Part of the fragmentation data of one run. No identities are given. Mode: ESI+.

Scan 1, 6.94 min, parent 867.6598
341.3075 / 67; 627.5347 / 999; 764.4636 / 117; 768.5544 / 981; 807.5088 / 328; 809.6382 / 52; 867.6520 / 305

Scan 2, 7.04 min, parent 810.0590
184.0725 / 999; 604.5315 / 42; 626.5206 / 116; 746.5956 / 48; 750.4988 / 42; 750.5216 / 77; 786.6031 / 67

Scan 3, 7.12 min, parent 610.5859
59.0631 / 148; 175.1477 / 26; 311.2457 / 35; 312.2575 / 180; 337.2852 / 49; 338.2827 / 65; 369.3530 / 93; 534.5179 / 61; 575.4810 / 94; 575.4938 / 150; 575.5138 / 32; 575.5295 / 48; 593.4983 / 169; 610.5903 / 999

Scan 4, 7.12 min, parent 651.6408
264.2695 / 316; 516.5165 / 99; 534.5217 / 999; 552.5343 / 265; 651.6412 / 201

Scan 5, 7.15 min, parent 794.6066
184.0730 / 168; 653.5497 / 302; 794.6006 / 999

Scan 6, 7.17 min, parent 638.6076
283.2629 / 145; 311.2947 / 161; 369.3559 / 11; 638.6086 / 999

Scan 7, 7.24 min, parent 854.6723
184.0719 / 132; 794.5063 / 42; 796.6219 / 999; 854.6637 / 191

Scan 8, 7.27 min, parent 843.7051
184.0730 / 198; 785.6516 / 999; 843.6978 / 190

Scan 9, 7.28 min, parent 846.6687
184.0732 / 157; 788.6168 / 999

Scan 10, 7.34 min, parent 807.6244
184.0722 / 34; 579.5295 / 7; 624.5685 / 117; 748.5629 / 180; 807.6314 / 999

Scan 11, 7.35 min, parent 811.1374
184.0732 / 999; 627.5332 / 199; 751.5275 / 224; 788.6174 / 94; 807.6245 / 41

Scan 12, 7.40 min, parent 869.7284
184.0721 / 243; 810.5993 / 47; 811.6073 / 368; 811.6674 / 999; 869.7280 / 97

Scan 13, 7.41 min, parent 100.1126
55.0576 / 999; 83.0875 / 725; 100.1140 / 703

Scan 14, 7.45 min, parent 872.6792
184.0728 / 166; 814.6324 / 999

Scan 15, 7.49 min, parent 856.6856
184.0733 / 151; 796.6389 / 98; 798.6323 / 999

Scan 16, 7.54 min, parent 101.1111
54.0493 / 58; 55.0580 / 772; 56.0603 / 474; 56.0741 / 198; 59.0505 / 92; 59.0644 / 471; 83.0909 / 193; 84.0907 / 999

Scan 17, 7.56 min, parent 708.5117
439.2048 / 57; 495.2675 / 267; 551.3301 / 315; 607.3930 / 411; 663.4540 / 847; 708.5123 / 999

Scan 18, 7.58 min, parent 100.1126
55.0576 / 999; 83.0878 / 740; 100.1148 / 749

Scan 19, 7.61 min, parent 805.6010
143.1543 / 146; 184.0737 / 59; 385.2769 / 145; 386.2546 / 21; 386.2792 / 165; 388.2909 / 27; 420.3257 / 123; 421.3242 / 89; 642.6230 / 20; 643.6288 / 49; 664.5683 / 112; 664.5972 / 49; 747.6118 / 21; 805.5922 / 999

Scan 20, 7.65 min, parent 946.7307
236.2390 / 136; 252.2656 / 48; 264.2689 / 102; 586.5995 / 108; 604.5985 / 999; 622.6047 / 175; 622.6238 / 79; 886.6506 / 352; 928.6872 / 264; 928.7145 / 703; 946.7193 / 780

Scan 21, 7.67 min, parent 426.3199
86.0957 / 9; 100.1142 / 15; 124.9997 / 17; 162.9464 / 161; 184.0775 / 27; 222.0138 / 34; 222.0285 / 45; 264.2684 / 205; 321.2031 / 36; 374.3891 / 39; 396.7837 / 30; 404.3265 / 10; 417.3100 / 163; 426.3204 / 999

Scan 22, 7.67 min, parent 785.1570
184.0704 / 999

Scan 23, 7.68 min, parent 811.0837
184.0749 / 171; 626.5843 / 58; 627.5913 / 554; 750.5632 / 114; 751.5842 / 999

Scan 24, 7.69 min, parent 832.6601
184.0756 / 90; 386.2658 / 26; 386.2840 / 31; 612.6177 / 55; 630.6061 / 43; 630.6312 / 25; 649.5330 / 38; 670.6332 / 57; 774.6393 / 206; 795.6803 / 37; 803.1304 / 47; 813.6788 / 49; 813.7145 / 28; 832.6568 / 999

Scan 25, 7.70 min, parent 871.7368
184.0734 / 193; 813.6844 / 999; 871.7380 / 129

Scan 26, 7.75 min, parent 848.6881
184.0737 / 999; 789.5709 / 209; 790.6327 / 881

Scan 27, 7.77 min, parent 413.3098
100.1142 / 356; 101.1153 / 79; 162.9453 / 227; 301.1348 / 999; 404.3123 / 635

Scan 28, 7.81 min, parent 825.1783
184.0735 / 999; 652.6010 / 210; 653.6064 / 116; 776.5931 / 358; 777.5979 / 294; 813.6895 / 866; 814.6871 / 804; 825.1696 / 454

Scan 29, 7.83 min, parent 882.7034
184.0729 / 111; 464.3405 / 168; 824.6528 / 999

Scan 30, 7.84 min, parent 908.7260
184.0729 / 77; 490.3593 / 64; 850.6716 / 999; 908.7142 / 186

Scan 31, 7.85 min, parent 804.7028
184.0730 / 165; 185.0777 / 47; 186.0760 / 27; 385.2737 / 9; 420.3246 / 11; 621.4653 / 8; 663.5968 / 8; 745.4742 / 10; 746.5799 / 9; 746.6061 / 7; 761.5443 / 12; 804.6912 / 999

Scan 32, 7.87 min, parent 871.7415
184.0724 / 168; 813.6817 / 999; 871.7334 / 152

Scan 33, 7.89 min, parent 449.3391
59.0625 / 999; 419.3133 / 139; 419.3465 / 70; 420.3283 / 139; 449.3376 / 432

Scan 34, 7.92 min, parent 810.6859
184.0728 / 452; 262.2533 / 71; 264.2688 / 170; 612.6082 / 125; 627.5858 / 41; 630.6185 / 451; 648.6285 / 62; 751.5770 / 96; 792.6703 / 999

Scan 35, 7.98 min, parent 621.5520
236.2375 / 221; 237.2385 / 141; 339.2875 / 434; 585.5833 / 93; 603.5384 / 310; 603.5909 / 999; 621.5443 / 406

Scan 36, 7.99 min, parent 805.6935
143.1521 / 15; 184.0734 / 124; 185.0776 / 47; 186.0778 / 40; 187.0791 / 13; 622.4866 / 20; 746.4789 / 15; 762.5760 / 11; 787.6597 / 11; 787.6898 / 14; 788.5239 / 12; 801.6812 / 29; 803.1199 / 11; 805.6953 / 999

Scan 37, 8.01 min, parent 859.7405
184.0733 / 203; 801.6823 / 999

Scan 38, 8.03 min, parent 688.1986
207.0322 / 47; 343.0164 / 177; 344.0224 / 83; 345.0097 / 50; 356.0638 / 45; 357.0739 / 64; 359.0681 / 55; 430.0963 / 44; 431.0724 / 55; 431.0973 / 48; 432.0879 / 44; 433.0861 / 107; 603.5338 / 79; 688.1986 / 999

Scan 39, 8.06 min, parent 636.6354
264.2687 / 388; 282.2759 / 78; 339.2905 / 41; 430.3870 / 74; 600.6043 / 88; 601.5136 / 99; 618.6168 / 999; 619.5215 / 43; 636.6323 / 475

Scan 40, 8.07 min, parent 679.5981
59.0639 / 252; 379.2843 / 46; 380.2961 / 41; 381.3009 / 52; 382.3073 / 52; 384.3432 / 23; 490.4044 / 26; 580.5923 / 36; 602.5202 / 44; 602.5759 / 66; 603.5843 / 58; 621.6023 / 30; 661.6365 / 59; 679.5938 / 999

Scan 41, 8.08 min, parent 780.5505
184.0731 / 23; 250.2509 / 20; 252.2682 / 25; 264.2677 / 332; 282.2795 / 19; 361.2779 / 23; 389.3042 / 25; 597.4886 / 88; 600.6094 / 180; 602.6269 / 41; 618.6232 / 70; 721.4716 / 81; 745.6170 / 24; 780.5527 / 999

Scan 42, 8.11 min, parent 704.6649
59.0626 / 98; 101.1081 / 16; 184.0731 / 360; 185.0723 / 52; 335.2274 / 30; 369.3469 / 31; 370.3387 / 23; 370.3569 / 47; 628.6032 / 61; 686.5692 / 143; 702.3258 / 21; 704.6647 / 999

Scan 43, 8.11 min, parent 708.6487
88.1146 / 107; 100.1133 / 294; 337.2849 / 104; 369.3547 / 246; 370.3488 / 82; 551.3233 / 441; 590.5685 / 69; 591.5838 / 155; 591.6005 / 104; 593.5340 / 277; 607.3802 / 668; 621.6091 / 71; 663.4453 / 970; 708.6526 / 999

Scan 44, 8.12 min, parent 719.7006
184.0774 / 97; 262.2502 / 182; 262.2615 / 64; 280.2547 / 57; 321.2084 / 55; 351.2150 / 100; 369.3449 / 144; 429.3646 / 57; 602.5909 / 999; 604.5449 / 67; 620.6038 / 400; 659.4902 / 53; 719.7032 / 401

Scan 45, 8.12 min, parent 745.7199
184.0741 / 44; 262.2550 / 124; 264.2687 / 108; 610.5959 / 104; 628.6000 / 999; 646.6089 / 290; 745.7175 / 255

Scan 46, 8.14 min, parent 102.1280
58.0677 / 167; 60.0477 / 562; 60.0839 / 133; 72.0818 / 31; 74.0989 / 103; 102.1295 / 999

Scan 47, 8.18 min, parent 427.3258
86.0947 / 12; 162.9459 / 200; 184.0739 / 59; 222.0313 / 35; 264.2749 / 88; 412.3294 / 55; 418.3205 / 297; 418.3482 / 41; 427.3283 / 999

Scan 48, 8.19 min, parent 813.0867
184.0715 / 999; 185.0735 / 92; 266.2715 / 110; 278.2905 / 112; 626.5439 / 169; 631.6309 / 85; 632.6241 / 424; 778.5990 / 47; 794.6924 / 190; 810.6069 / 96

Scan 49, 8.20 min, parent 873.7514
184.0735 / 206; 815.7018 / 999; 873.7479 / 112

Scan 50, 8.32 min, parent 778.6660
100.1128 / 53; 184.0727 / 16; 221.0474 / 35; 296.2899 / 10; 461.2887 / 16; 473.3292 / 64; 479.3759 / 107; 505.3910 / 96; 577.5143 / 13; 603.5387 / 36; 725.6198 / 20; 743.6253 / 196; 761.6327 / 36; 778.6581 / 999

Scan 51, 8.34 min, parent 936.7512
184.0745 / 88; 851.6982 / 49; 878.7000 / 999; 936.7438 / 220

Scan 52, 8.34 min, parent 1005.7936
280.2651 / 101; 282.2796 / 521; 308.2946 / 306; 310.3093 / 84; 583.5128 / 126; 609.5042 / 46; 609.5291 / 203; 748.5272 / 90; 988.7726 / 999; 1005.8027 / 548

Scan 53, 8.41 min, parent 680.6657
59.0634 / 130; 369.3488 / 23; 381.3007 / 75; 383.3149 / 99; 435.3388 / 34; 463.3787 / 81; 495.2661 / 28; 519.4413 / 59; 547.4706 / 48; 551.3234 / 50; 604.5947 / 29; 607.3931 / 69; 663.4568 / 157; 680.6664 / 999

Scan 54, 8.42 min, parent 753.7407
132.1392 / 166; 264.2638 / 143; 361.2657 / 80; 384.2233 / 83; 612.5483 / 236; 618.6290 / 70; 636.6426 / 240; 654.6372 / 742; 671.5636 / 128; 671.5901 / 137; 671.6182 / 999; 694.5070 / 130; 736.4968 / 96; 753.7473 / 544

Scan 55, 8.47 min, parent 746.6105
184.0739 / 76; 243.2099 / 16; 282.2819 / 69; 308.2908 / 12; 343.2288 / 16; 369.3512 / 217; 430.3344 / 46; 432.3640 / 10; 605.5266 / 14; 605.5508 / 30; 645.5909 / 9; 686.5637 / 24; 746.6024 / 999

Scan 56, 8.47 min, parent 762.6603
100.1131 / 291; 184.0734 / 999; 185.0778 / 96; 281.0489 / 53; 282.0576 / 63; 283.0497 / 101; 284.0493 / 41; 343.0170 / 55; 357.0729 / 44; 431.0879 / 46; 507.1074 / 59; 663.4482 / 76; 704.5643 / 43; 760.1678 / 56

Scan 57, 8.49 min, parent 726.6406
233.2202 / 9; 259.2441 / 5; 287.2712 / 5; 295.2248 / 8; 339.1984 / 5; 369.3563 / 109; 414.2680 / 6; 644.5995 / 9; 663.5720 / 7; 667.4626 / 12; 667.5028 / 5; 708.6045 / 17; 726.6389 / 999

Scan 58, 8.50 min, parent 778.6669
100.1124 / 62; 193.0157 / 14; 221.0465 / 49; 237.0435 / 10; 461.2911 / 21; 473.3264 / 63; 489.3136 / 24; 579.5448 / 13; 595.4600 / 10; 725.5924 / 16; 725.6229 / 25; 743.6228 / 190; 761.6342 / 33; 778.6638 / 999

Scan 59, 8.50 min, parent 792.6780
88.1128 / 205; 310.3090 / 620; 385.2755 / 300; 491.3465 / 137; 491.3723 / 463; 493.3901 / 999; 495.4007 / 361; 519.4108 / 875; 577.5167 / 606; 603.5375 / 494; 607.5498 / 135; 651.5194 / 313; 732.5589 / 137; 774.5505 / 141

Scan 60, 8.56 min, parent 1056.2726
266.9910 / 8; 281.0521 / 36; 297.0804 / 10; 341.0191 / 44; 355.0704 / 118; 371.1028 / 177; 429.0851 / 70; 445.1206 / 110; 503.1091 / 21; 519.1390 / 30; 593.1686 / 9; 1056.2728 / 999

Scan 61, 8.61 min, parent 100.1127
55.0574 / 999; 83.0873 / 771; 100.1142 / 780

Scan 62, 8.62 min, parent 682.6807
184.0691 / 40; 264.2671 / 202; 265.2734 / 131; 370.3532 / 95; 589.6086 / 56; 601.6103 / 189; 618.6372 / 51; 619.6246 / 999; 637.6344 / 230; 665.4518 / 56; 665.4697 / 54; 682.6727 / 198

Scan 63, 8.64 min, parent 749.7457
264.2698 / 74; 308.2937 / 76; 309.2962 / 92; 369.3488 / 110; 370.3553 / 120; 433.3162 / 61; 614.6177 / 47; 618.6157 / 58; 632.6270 / 304; 644.6367 / 269; 650.6467 / 999; 662.6359 / 89; 731.5829 / 51; 749.7504 / 461

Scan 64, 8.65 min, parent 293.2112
55.0258 / 5; 81.0721 / 7; 108.0402 / 23; 165.1237 / 19; 166.0963 / 9; 172.9820 / 116; 173.0461 / 19; 177.1314 / 29; 210.1536 / 32; 233.0571 / 45; 237.1164 / 62; 251.1024 / 12; 293.2121 / 999

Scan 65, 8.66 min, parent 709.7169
59.0640 / 55; 74.0981 / 103; 250.2481 / 40; 264.2751 / 32; 552.3333 / 34; 611.5159 / 35; 618.6205 / 415; 618.6616 / 49; 632.6171 / 27; 636.6190 / 154; 646.6506 / 36; 650.6443 / 46; 664.4460 / 106; 709.7129 / 999

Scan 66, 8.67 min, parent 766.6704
88.0773 / 24; 88.1134 / 142; 184.0718 / 9; 308.2960 / 44; 310.3086 / 8; 359.2671 / 6; 361.2722 / 27; 748.5309 / 7; 748.6066 / 6; 766.6649 / 999

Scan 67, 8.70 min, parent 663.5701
262.2483 / 88; 264.2676 / 90; 295.2251 / 100; 369.3513 / 585; 430.3861 / 121; 439.1944 / 89; 446.3754 / 96; 491.4549 / 86; 495.2617 / 308; 551.3262 / 336; 607.3860 / 354; 645.5537 / 149; 645.6356 / 937; 663.5670 / 999

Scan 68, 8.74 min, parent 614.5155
83.0846 / 36; 100.1129 / 358; 278.2877 / 53; 281.0155 / 107; 295.0326 / 55; 369.3378 / 138; 563.3416 / 133; 579.3736 / 202; 579.5267 / 106; 597.3934 / 39; 614.5104 / 999

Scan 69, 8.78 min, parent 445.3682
57.0765 / 46; 69.0691 / 17; 81.0725 / 37; 123.1192 / 23; 137.0567 / 143; 139.0691 / 351; 185.1335 / 28; 289.2820 / 104; 307.2978 / 384; 341.0111 / 113; 399.3770 / 163; 417.3676 / 208; 427.3748 / 210; 445.3620 / 999

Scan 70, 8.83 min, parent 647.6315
332.3199 / 101; 360.3528 / 64; 612.5980 / 999

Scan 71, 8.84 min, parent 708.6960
59.0630 / 133; 409.3340 / 55; 411.3471 / 146; 435.3478 / 112; 437.3653 / 21; 463.3791 / 51; 491.4108 / 46; 519.4436 / 34; 547.4698 / 43; 575.5036 / 124; 603.5362 / 22; 609.6379 / 33; 632.6353 / 45; 708.6960 / 999

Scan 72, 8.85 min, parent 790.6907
83.0876 / 12; 88.1139 / 17; 100.1117 / 103; 184.0728 / 151; 186.0733 / 21; 605.5522 / 292; 632.6408 / 19; 672.6346 / 26; 730.5507 / 18; 772.5464 / 21; 773.6140 / 19; 790.6913 / 999

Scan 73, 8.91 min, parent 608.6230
268.3002 / 901; 286.3112 / 172; 340.3567 / 312; 429.3600 / 48; 573.5625 / 46; 590.6232 / 999; 591.5918 / 48; 591.6133 / 99

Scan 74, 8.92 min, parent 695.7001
264.2706 / 42; 580.5386 / 999; 632.6331 / 166; 650.6449 / 66

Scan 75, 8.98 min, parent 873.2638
59.0630 / 64; 184.0750 / 67; 561.4955 / 25; 575.5025 / 8; 674.6486 / 9; 773.6958 / 10; 782.5613 / 11; 786.5685 / 15; 843.0978 / 8; 843.1340 / 11; 855.6945 / 11; 855.7304 / 40; 856.7148 / 20; 873.2656 / 999

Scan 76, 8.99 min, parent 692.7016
59.0642 / 141; 83.0875 / 17; 100.1146 / 24; 264.1892 / 94; 369.3567 / 261; 393.3376 / 36; 577.5005 / 29; 577.5192 / 136; 657.5889 / 47; 657.6649 / 47; 674.6511 / 47; 675.6266 / 47; 675.6578 / 32; 692.6988 / 999

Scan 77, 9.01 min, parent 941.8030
184.0739 / 117; 445.3666 / 6; 685.5657 / 27; 905.7185 / 8; 906.7197 / 7; 923.7218 / 6; 938.7303 / 5; 941.7952 / 999

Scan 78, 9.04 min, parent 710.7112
411.3482 / 71; 437.3647 / 58; 439.3767 / 383; 465.3922 / 121; 467.4093 / 97; 493.4258 / 999; 521.4572 / 115; 623.6488 / 55; 647.6494 / 198; 665.6702 / 60; 710.7151 / 265

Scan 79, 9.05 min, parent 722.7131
59.0630 / 106; 369.3514 / 31; 425.3651 / 58; 449.3624 / 50; 463.3787 / 14; 575.4988 / 51; 589.5194 / 17; 605.6419 / 23; 607.5610 / 13; 622.6499 / 24; 623.6551 / 118; 646.6508 / 28; 704.6881 / 13; 722.7123 / 999

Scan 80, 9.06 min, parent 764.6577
264.2677 / 120; 265.2731 / 70; 579.5299 / 96; 629.6411 / 74; 646.6458 / 192; 647.6509 / 999; 664.6630 / 46; 665.6638 / 326

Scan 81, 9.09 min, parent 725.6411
59.0634 / 108; 184.0732 / 10; 335.1180 / 17; 361.2798 / 15; 369.3437 / 12; 370.3602 / 24; 542.4894 / 75; 665.4862 / 12; 665.5871 / 12; 666.4811 / 125; 680.6878 / 34; 708.5021 / 12; 708.5707 / 15; 725.6348 / 999

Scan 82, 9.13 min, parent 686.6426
317.2113 / 19; 369.3521 / 66; 370.3570 / 52; 387.3623 / 22; 411.3461 / 27; 412.3512 / 62; 413.3533 / 50; 440.3814 / 15; 441.3806 / 16; 468.4142 / 18; 553.5118 / 61; 651.6075 / 164; 668.6427 / 14; 686.6335 / 999

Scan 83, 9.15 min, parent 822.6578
184.0749 / 49; 403.2699 / 28; 523.3805 / 41; 525.3975 / 49; 527.4103 / 50; 599.5092 / 143; 680.6367 / 36; 682.6346 / 49; 760.5633 / 36; 762.5571 / 24; 762.5856 / 50; 762.6106 / 159; 804.5547 / 30; 822.6566 / 999

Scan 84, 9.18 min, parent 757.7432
83.0871 / 32; 100.1134 / 469; 337.2445 / 30; 338.2479 / 24; 697.5878 / 70; 757.7424 / 999

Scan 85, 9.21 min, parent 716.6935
59.0630 / 233; 282.2812 / 12; 337.2710 / 22; 601.5223 / 22; 716.6880 / 999

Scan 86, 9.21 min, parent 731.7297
74.0982 / 142; 184.0751 / 276; 185.0682 / 12; 369.3560 / 33; 640.6127 / 26; 640.6419 / 15; 713.6029 / 15; 731.7280 / 999

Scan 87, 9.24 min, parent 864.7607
551.4935 / 288; 563.4749 / 81; 564.4694 / 110; 565.4803 / 75; 566.4901 / 96; 567.4849 / 115; 573.4672 / 92; 573.4877 / 239; 577.5239 / 85; 590.4922 / 67; 804.5456 / 119; 811.7135 / 93; 829.7255 / 409; 864.7571 / 999

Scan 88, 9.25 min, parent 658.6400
360.3531 / 161; 369.3518 / 112; 640.6307 / 939; 658.6476 / 999

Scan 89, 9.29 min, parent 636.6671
268.2985 / 233; 286.3075 / 22; 286.3220 / 17; 337.2746 / 21; 368.3883 / 121; 537.5366 / 27; 601.5396 / 21; 618.6568 / 340; 619.5940 / 24; 636.6667 / 999

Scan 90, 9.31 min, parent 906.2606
207.0319 / 16; 221.0849 / 37; 267.0031 / 11; 281.0527 / 49; 295.1031 / 12; 341.0185 / 55; 355.0717 / 139; 415.0488 / 11; 429.0887 / 177; 503.1100 / 14; 578.5237 / 10; 888.7637 / 10; 903.3503 / 11; 906.2596 / 999

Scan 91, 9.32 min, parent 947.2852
59.0629 / 43; 947.2864 / 999

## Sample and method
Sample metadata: run type: pooled QC; method: reversed-phase LC-MS, positive mode, QTOF
Study: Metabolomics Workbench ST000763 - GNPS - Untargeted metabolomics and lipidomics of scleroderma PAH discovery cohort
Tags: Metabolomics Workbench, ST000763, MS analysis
